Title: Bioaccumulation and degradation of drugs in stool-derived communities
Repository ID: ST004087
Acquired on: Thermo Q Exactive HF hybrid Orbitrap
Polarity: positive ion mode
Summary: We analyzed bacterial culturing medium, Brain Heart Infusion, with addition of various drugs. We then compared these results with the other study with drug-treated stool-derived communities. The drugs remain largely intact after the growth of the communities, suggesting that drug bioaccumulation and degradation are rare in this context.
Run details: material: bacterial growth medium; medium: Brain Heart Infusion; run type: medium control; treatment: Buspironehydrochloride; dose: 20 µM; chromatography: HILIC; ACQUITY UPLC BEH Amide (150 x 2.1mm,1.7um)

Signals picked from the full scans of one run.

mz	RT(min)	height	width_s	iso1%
96.310	2.28	1.3e6	2	-
96.312	2.28	9.8e5	2	-
601.335	2.28	9.1e5	2	-
213.160	2.28	8.9e5	1	-
268.202	2.28	7.8e5	1	-
272.161	2.28	7.5e5	1	-
712.414	2.28	6.2e5	3	-
185.165	2.28	3.9e5	2	-
499.199	2.28	4.1e6	2	-
146.060	2.28	4.0e6	2	-
144.081	2.28	3.8e6	2	-
159.092	2.28	3.0e6	2	-
104.058	2.28	2.7e6	2	-
553.335	2.28	2.7e6	3	29
591.291	2.28	2.5e6	2	-
409.187	2.28	1.9e6	2	-
269.126	2.28	1.9e6	1	-
145.108	2.28	1.9e6	2	-
206.095	2.28	1.7e6	2	-
515.194	2.28	1.7e6	2	-
301.095	2.28	1.6e6	4	-
165.488	2.28	1.4e6	2	-
166.688	2.28	1.3e6	2	-
77.040	2.28	1.2e6	2	-
170.060	2.28	1.1e6	2	-
297.133	2.28	9.8e5	2	-
210.129	2.29	4.2e6	2	-
91.055	2.29	2.7e6	2	-
132.081	2.29	1.9e6	2	-
315.182	2.29	1.3e6	2	-
315.931	2.29	1.2e6	2	-
164.136	2.29	1.1e6	3	-
207.113	2.29	8.7e5	2	-
537.154	2.29	8.6e5	2	-
119.073	2.29	7.5e5	2	-
457.196	2.30	3.9e6	2	-
112.896	2.30	3.6e6	3	-
130.065	2.30	2.6e6	3	-
484.044	2.30	1.8e6	2	-
353.138	2.30	1.5e6	2	-
190.086	2.30	1.3e6	2	-
105.070	2.30	7.7e5	2	-
240.146	2.30	7.0e5	2	-
211.144	2.30	5.4e5	3	-
325.960	2.30	4.2e6	2	-
528.994	2.30	2.1e6	2	-
244.093	2.30	1.8e6	2	-
254.088	2.30	1.2e6	2	-
545.118	2.30	1.1e6	2	-
146.165	2.30	1.1e6	6	-
114.893	2.30	1.0e6	3	-
112.051	2.30	8.0e5	3	-
409.921	2.31	4.0e6	2	-
282.049	2.31	2.8e6	4	-
433.245	2.31	2.6e6	2	-
411.049	2.31	2.3e6	1	-
124.923	2.31	1.9e6	2	-
404.135	2.31	1.9e6	3	-
437.216	2.31	1.4e6	4	-
471.201	2.31	1.3e6	2	-
201.089	2.31	1.3e6	3	-
117.102	2.31	1.3e6	2	-
331.117	2.31	1.1e6	2	-
79.990	2.31	6.5e5	4	-
394.209	2.31	6.1e5	4	-
158.118	2.31	5.6e5	6	-
206.886	2.32	3.0e6	2	-
252.046	2.32	2.2e6	3	-
302.150	2.32	1.4e6	3	-
293.113	2.32	1.0e6	2	-
587.319	2.32	7.5e5	3	-
403.149	2.32	7.2e5	2	-
375.937	2.32	4.5e6	2	-
173.129	2.32	2.8e6	2	-
399.260	2.32	2.0e6	6	-
427.219	2.32	1.8e6	3	-
293.973	2.32	1.8e6	2	-
292.846	2.32	1.2e6	2	-
377.935	2.32	1.1e6	2	-
459.898	2.32	1.1e6	2	-
379.062	2.32	8.6e5	2	-
171.149	2.32	7.5e5	4	-
280.818	2.32	6.5e5	2	-
290.847	2.33	3.9e6	3	-
132.528	2.33	2.7e6	3	-
131.678	2.33	2.5e6	2	-
465.175	2.33	1.5e6	2	-
131.675	2.33	1.4e6	1	-
132.531	2.33	1.1e6	2	-
488.097	2.33	7.9e5	2	-
75.032	2.33	5.9e5	3	-
265.112	2.34	3.6e6	3	20
209.128	2.34	2.6e6	2	-
524.308	2.34	1.8e6	3	32
431.232	2.34	1.7e6	2	29
195.161	2.34	1.5e6	2	-
345.184	2.34	1.3e6	2	-
294.228	2.34	7.7e5	3	-
469.188	2.34	6.1e5	5	-
333.121	2.34	5.6e5	4	-
442.266	2.34	5.5e5	2	-
305.066	2.34	2.2e6	3	-
242.161	2.34	2.0e6	2	-
227.152	2.34	1.2e6	2	-
334.179	2.34	8.1e5	2	-
656.215	2.34	6.6e5	2	-
295.165	2.35	2.6e6	3	17
300.041	2.35	1.4e6	2	-
332.218	2.35	1.4e6	4	-
618.259	2.35	1.2e6	2	-
230.152	2.35	1.1e6	2	-
548.308	2.35	8.7e5	4	-
366.202	2.35	8.3e5	2	-
391.208	2.35	7.7e5	2	-
728.408	2.35	6.1e5	4	-
607.381	2.35	5.6e5	2	-
550.792	2.36	2.4e6	2	62
196.097	2.36	2.0e6	3	-
360.192	2.36	1.9e6	2	-
569.770	2.36	1.7e6	2	44
102.128	2.36	1.2e6	3	-
130.087	2.36	1.2e6	3	-
227.139	2.36	1.0e6	2	-
359.229	2.36	8.9e5	4	-
669.394	2.36	7.5e5	2	-
765.487	2.36	6.2e5	2	-
616.340	2.36	4.9e5	2	-
233.044	2.36	2.2e6	2	-
711.360	2.36	1.4e6	2	86
588.350	2.36	1.4e6	3	-
631.345	2.36	1.2e6	2	43
370.174	2.36	8.5e5	6	-
213.123	2.36	7.2e5	2	-
384.189	2.36	6.9e5	2	-
141.001	2.36	5.6e5	2	-
803.442	2.36	5.3e5	2	-
144.102	2.37	3.3e6	2	-
360.132	2.37	2.9e6	2	-
182.081	2.37	2.9e6	2	-
461.261	2.37	1.8e6	4	-
368.122	2.37	1.6e6	4	-
160.097	2.37	1.6e6	2	-
270.156	2.37	1.4e6	3	-
600.246	2.37	6.0e5	2	-
318.202	2.38	2.1e6	2	-
212.139	2.38	2.0e6	2	-
356.158	2.38	1.9e6	2	-
358.120	2.38	1.9e6	2	-
539.318	2.38	1.3e6	1	-
102.092	2.38	1.1e6	2	-
242.113	2.38	6.0e5	2	-
343.234	2.38	4.3e6	2	-
326.207	2.38	3.8e6	3	-
132.131	2.38	3.7e6	2	-
329.182	2.38	3.6e6	2	-
320.164	2.38	3.6e6	2	-
553.298	2.38	3.6e6	3	-
838.445	2.38	3.5e6	2	50
275.171	2.38	3.4e6	2	-
346.234	2.38	2.2e6	3	-
859.396	2.38	2.1e6	3	-
614.306	2.38	2.0e6	4	-
617.329	2.38	1.8e6	2	-
104.071	2.38	1.7e6	3	-
673.295	2.38	1.0e6	2	-
821.440	2.39	1.7e6	3	-
281.150	2.40	1.9e6	2	-
140.068	2.40	1.7e6	3	-
443.286	2.40	4.1e6	2	-
257.147	2.40	2.7e6	3	-
117.725	2.40	2.6e6	3	-
118.449	2.40	2.4e6	3	-
236.162	2.40	1.9e6	2	-
198.124	2.40	1.3e6	3	-
417.271	2.40	1.0e6	2	-
371.193	2.40	1.0e6	4	-
292.166	2.41	3.9e6	2	-
326.148	2.41	3.7e6	3	-
70.066	2.41	2.4e6	2	-
97.076	2.41	1.6e6	2	-
187.108	2.41	1.4e6	2	-
62.061	2.42	3.7e6	2	-
600.246	2.42	3.6e6	2	-
181.097	2.42	3.0e6	2	-
208.181	2.43	3.8e6	2	-
635.340	2.43	3.5e6	4	40
300.192	2.43	1.5e6	4	-
389.240	2.43	1.1e6	2	-
399.260	2.43	1.0e6	2	-
806.395	2.43	9.1e5	1	-
392.229	2.43	6.7e5	2	-
224.139	2.44	2.2e6	2	-
518.265	2.44	1.8e6	2	-
243.109	2.44	1.6e6	1	-
510.329	2.44	1.4e6	2	-
419.726	2.44	1.1e6	2	-
284.197	2.44	1.1e6	2	-
383.229	2.44	9.6e5	2	-
345.213	2.44	9.4e5	3	-
151.055	2.44	9.0e5	2	-
